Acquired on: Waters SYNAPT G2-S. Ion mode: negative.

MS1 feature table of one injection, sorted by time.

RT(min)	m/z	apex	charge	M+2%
13.77	438.956	2.5e2	-	-
13.77	178.977	1.8e2	-	-
13.85	332.860	7.6e2	-	-
13.85	148.900	4.6e2	-	-
13.85	411.979	4.0e2	-	-
13.85	229.873	2.9e2	-	-
13.85	280.843	2.9e2	-	-
13.91	263.870	7.4e2	-	-
13.91	330.818	4.9e2	-	-
13.91	196.920	4.2e2	-	-
13.91	158.935	3.0e2	-	-
13.97	267.808	4.2e2	-	-
13.97	294.831	3.9e2	-	-
13.97	161.895	3.6e2	-	-
13.97	520.849	3.6e2	-	-
13.97	400.846	3.5e2	-	-
13.97	161.927	3.5e2	-	-
13.97	273.856	2.6e2	-	-
13.97	173.872	2.4e2	-	-
13.97	427.858	1.7e2	-	-
14.05	352.855	1.1e3	-	-
14.05	359.853	8.5e2	-	-
14.05	317.822	5.7e2	-	-
14.05	163.942	5.4e2	-	-
14.05	488.830	3.2e2	-	-
14.05	265.827	2.8e2	-	-
14.05	206.974	2.7e2	-	-
14.05	274.826	2.4e2	-	-
14.05	240.870	2.3e2	-	-
14.05	289.868	2.0e2	-	-
14.10	382.834	4.1e2	-	-
14.10	158.894	3.2e2	-	-
14.10	292.866	3.2e2	-	-
14.10	439.827	3.0e2	-	-
14.10	323.858	3.0e2	-	-
14.10	477.759	3.0e2	-	-
14.10	557.715	2.9e2	-	-
14.10	398.803	2.8e2	-	-
14.10	417.783	2.4e2	-	-
14.10	581.756	2.3e2	-	-
14.18	270.829	2.5e3	-	-
14.18	352.825	3.2e2	-	-
14.18	364.768	3.1e2	-	-
14.18	318.883	2.9e2	-	-
14.18	237.910	2.6e2	-	-
14.18	350.859	2.0e2	-	-
14.18	339.202	1.8e2	-	-
14.24	367.791	5.6e2	-	-
14.24	169.898	5.5e2	-	-
14.24	167.882	4.8e2	-	-
14.24	500.743	4.2e2	-	-
14.24	509.719	2.9e2	-	-
14.24	574.679	2.7e2	-	-
14.24	640.694	2.5e2	-	-
14.24	597.707	2.5e2	-	-
14.24	388.794	2.5e2	-	-
14.24	404.801	2.2e2	-	-
14.24	398.780	1.8e2	-	-
14.32	276.847	9.5e2	-	-
14.32	232.875	6.7e2	-	-
14.32	371.840	4.8e2	-	-
14.32	335.794	2.3e2	-	-
14.32	504.719	2.1e2	-	-
14.32	598.718	2.0e2	-	-
14.38	317.882	6.4e2	-	-
14.38	268.834	3.4e2	-	-
14.38	459.828	3.3e2	-	-
14.38	500.771	3.2e2	-	-
14.38	236.854	2.8e2	-	-
14.38	551.765	2.7e2	-	-
14.38	303.848	2.3e2	-	-
14.38	634.738	2.1e2	-	-
14.38	448.759	2.0e2	-	-
14.38	457.778	2.0e2	-	-
14.43	324.839	2.3e2	-	-
14.51	554.690	3.0e2	-	-
14.57	507.738	2.7e2	-	-
14.65	538.724	2.3e2	-	-
